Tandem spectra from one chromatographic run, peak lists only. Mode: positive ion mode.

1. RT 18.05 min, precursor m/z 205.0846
Product m/z | 58.069 | 84.009 | 84.997 | 85.033 | 98.978 | 102.964 | 103.006 | 103.972 | 118.088 | 118.119 | 127.953 | 141.075 | 145.014 | 145.053 | 145.063 | 152.079 | 163.969 | 169.966 | 170.089 | 170.966 | 187.046 | 188.122
intensity | 22 | 40 | 553 | 27 | 29 | 30 | 317 | 26 | 999 | 32 | 170 | 70 | 195 | 385 | 62 | 36 | 38 | 235 | 225 | 289 | 40 | 40

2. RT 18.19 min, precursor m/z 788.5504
Product m/z | 184.072 | 352.284 | 419.270 | 603.532 | 788.540
intensity | 45 | 11 | 11 | 999 | 555

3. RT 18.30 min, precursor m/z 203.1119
Product m/z | 60.048 | 82.999 | 98.981 | 101.009 | 101.948 | 101.974 | 102.090 | 103.038 | 111.005 | 119.016 | 125.023 | 142.974 | 143.019 | 143.056 | 161.066 | 161.089 | 162.006 | 173.105 | 185.096 | 185.135 | 186.119 | 203.114
intensity | 27 | 999 | 27 | 799 | 48 | 71 | 32 | 16 | 37 | 50 | 32 | 48 | 182 | 938 | 69 | 26 | 58 | 21 | 48 | 16 | 88 | 365

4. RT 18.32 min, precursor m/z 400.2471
Product m/z | 74.098 | 88.077 | 88.113 | 98.981 | 121.067 | 121.078 | 133.080 | 165.094 | 209.137 | 216.943 | 256.962 | 257.967 | 258.960 | 271.152 | 326.999 | 338.965 | 339.974 | 358.943 | 383.213 | 383.220 | 383.279 | 400.246
intensity | 30 | 26 | 999 | 26 | 48 | 26 | 21 | 38 | 22 | 35 | 128 | 116 | 34 | 256 | 22 | 102 | 234 | 45 | 51 | 26 | 265 | 528

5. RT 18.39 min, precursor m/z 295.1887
Product m/z | 84.087 | 161.102 | 166.086 | 175.008 | 194.087 | 199.032 | 201.047 | 204.108 | 211.119 | 212.134 | 212.171 | 216.950 | 221.116 | 222.114 | 235.165 | 236.143 | 239.123 | 253.138 | 277.141 | 277.208 | 278.182 | 295.193
intensity | 112 | 136 | 138 | 101 | 92 | 86 | 87 | 87 | 156 | 134 | 89 | 184 | 243 | 190 | 164 | 157 | 118 | 195 | 102 | 102 | 119 | 999

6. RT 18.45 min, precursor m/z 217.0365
Product m/z | 54.988 | 59.062 | 71.954 | 83.052 | 88.112 | 98.976 | 114.919 | 118.087 | 155.070 | 157.017 | 157.049 | 158.011 | 159.032 | 173.079 | 175.984 | 180.982 | 198.983 | 199.134 | 200.094 | 200.140 | 217.039
intensity | 54 | 32 | 20 | 13 | 41 | 999 | 42 | 29 | 46 | 517 | 29 | 114 | 11 | 70 | 16 | 16 | 25 | 12 | 42 | 21 | 26

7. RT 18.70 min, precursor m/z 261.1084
Product m/z | 54.987 | 98.976 | 99.010 | 99.979 | 116.983 | 140.001 | 141.004 | 141.040 | 158.996 | 159.032 | 160.000 | 160.035 | 200.022 | 200.061 | 200.971 | 201.026 | 201.062 | 201.097 | 220.056 | 220.093 | 226.143 | 244.139
intensity | 30 | 999 | 17 | 240 | 18 | 208 | 184 | 83 | 141 | 200 | 134 | 170 | 24 | 49 | 29 | 66 | 151 | 30 | 34 | 38 | 15 | 15

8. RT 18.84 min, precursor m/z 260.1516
Product m/z | 54.989 | 71.953 | 98.976 | 99.012 | 140.001 | 158.996 | 159.032 | 177.044 | 200.022 | 200.059 | 219.053 | 219.090
intensity | 30 | 11 | 999 | 11 | 348 | 249 | 327 | 11 | 68 | 153 | 41 | 36

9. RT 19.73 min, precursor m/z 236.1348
Product m/z | 57.073 | 74.931 | 88.113 | 98.976 | 113.059 | 124.086 | 149.067 | 152.044 | 152.082 | 153.068 | 158.012 | 159.065 | 179.104 | 180.105 | 180.116 | 194.090 | 194.129 | 201.081 | 201.108 | 218.069 | 219.118 | 236.136
intensity | 37 | 72 | 71 | 291 | 283 | 80 | 46 | 80 | 155 | 103 | 440 | 489 | 61 | 71 | 46 | 228 | 138 | 92 | 151 | 45 | 388 | 999

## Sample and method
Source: Mus musculus
Study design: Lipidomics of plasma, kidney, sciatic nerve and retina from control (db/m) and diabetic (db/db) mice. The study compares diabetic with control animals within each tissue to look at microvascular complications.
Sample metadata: enos background: +/+; health: control; material: sciatic nerve; genotype: db/m
Title: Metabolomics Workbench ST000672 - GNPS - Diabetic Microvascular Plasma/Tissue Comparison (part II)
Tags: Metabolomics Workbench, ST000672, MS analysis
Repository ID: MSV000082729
